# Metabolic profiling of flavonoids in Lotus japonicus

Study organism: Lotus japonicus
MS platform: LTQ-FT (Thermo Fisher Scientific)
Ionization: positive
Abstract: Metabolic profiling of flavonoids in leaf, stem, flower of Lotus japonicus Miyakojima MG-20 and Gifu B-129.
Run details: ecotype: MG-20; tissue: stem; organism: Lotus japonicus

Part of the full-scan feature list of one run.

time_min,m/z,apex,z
42.92,443.182,1.4e4,-
42.92,617.405,1.0e4,-
42.92,943.496,8.8e3,-
42.92,203.095,7.4e3,-
42.92,552.355,6.1e3,-
42.92,562.365,4.9e3,-
42.92,271.184,4.8e3,-
42.92,1125.749,4.0e3,-
42.98,886.336,1.9e4,-
42.98,275.424,4.5e3,-
43.04,1107.560,2.4e4,1
43.04,1241.607,1.1e4,-
43.04,281.170,8.9e3,-
43.04,563.338,6.1e3,-
43.11,1042.393,1.2e4,1
43.11,975.517,9.1e3,-
43.11,376.029,6.5e3,-
43.15,688.243,1.5e4,-
43.15,228.604,1.3e4,-
43.15,305.144,9.8e3,-
43.15,551.344,7.8e3,2
43.15,1123.799,7.5e3,1
43.15,405.709,6.7e3,-
43.21,665.283,2.1e4,-
43.21,272.191,1.5e4,-
43.21,563.345,9.3e3,-
43.21,989.348,9.0e3,-
43.21,559.355,5.7e3,-
43.25,294.264,2.5e4,-
43.25,378.030,2.3e4,-
43.31,1124.612,1.7e4,1
43.31,224.735,6.2e3,-
43.31,1124.784,6.0e3,-
43.31,375.232,4.4e3,-
43.31,810.376,4.2e3,-
43.38,1110.538,2.7e4,2
43.38,615.390,2.3e4,-
43.38,250.209,1.3e4,-
43.38,797.469,1.2e4,-
43.38,480.384,1.2e4,-
43.42,585.773,2.6e4,-
43.42,597.379,2.5e4,-
43.42,1114.048,2.0e4,-
43.42,753.479,1.9e4,-
43.42,1104.545,1.5e4,-
43.42,457.368,1.1e4,-
43.42,813.441,1.1e4,-
43.42,1078.549,7.5e3,-
43.42,272.888,7.5e3,-
43.42,406.733,7.2e3,-
43.42,479.754,6.2e3,-
43.42,1092.663,5.9e3,-
43.42,562.318,4.3e3,-
43.47,472.754,2.4e4,2
43.47,479.762,2.1e4,2
43.47,357.113,2.1e4,2
43.47,1113.506,2.0e4,1
43.47,272.891,1.6e4,-
43.47,1159.013,1.5e4,2
43.47,1410.417,1.4e4,-
43.47,521.166,1.3e4,-
43.47,661.177,1.3e4,-
43.47,272.893,1.3e4,-
43.47,348.600,1.2e4,-
43.47,357.109,1.1e4,-
43.47,1100.078,1.1e4,-
43.47,556.774,1.1e4,2
43.47,472.748,1.1e4,2
43.47,1175.518,1.1e4,-
43.47,359.591,9.9e3,-
43.47,982.506,9.6e3,-
43.47,503.155,9.1e3,-
43.47,735.146,7.3e3,-
43.47,1101.627,6.5e3,-
43.47,273.141,6.5e3,-
43.47,556.766,4.8e3,-
43.51,1305.472,2.2e4,1
43.51,364.188,1.2e4,3
43.51,459.216,1.0e4,-
43.51,485.145,9.0e3,-
43.51,1355.693,8.5e3,1
43.51,238.077,6.5e3,-
43.55,481.205,2.4e4,-
43.55,719.163,9.8e3,-
43.55,229.611,6.1e3,-
43.55,218.312,4.7e3,-
43.55,810.875,4.3e3,-
43.59,1423.640,2.4e4,1
43.59,712.323,2.2e4,2
43.59,981.504,2.0e4,-
43.59,272.191,1.2e4,-
43.59,482.252,6.3e3,-
43.59,270.139,6.1e3,-
43.63,550.842,1.5e4,2
43.63,465.233,1.2e4,-
43.68,447.223,2.7e4,-
43.68,285.170,1.7e4,-
43.68,281.170,8.9e3,-
43.68,567.768,6.1e3,-
43.68,281.173,5.7e3,-
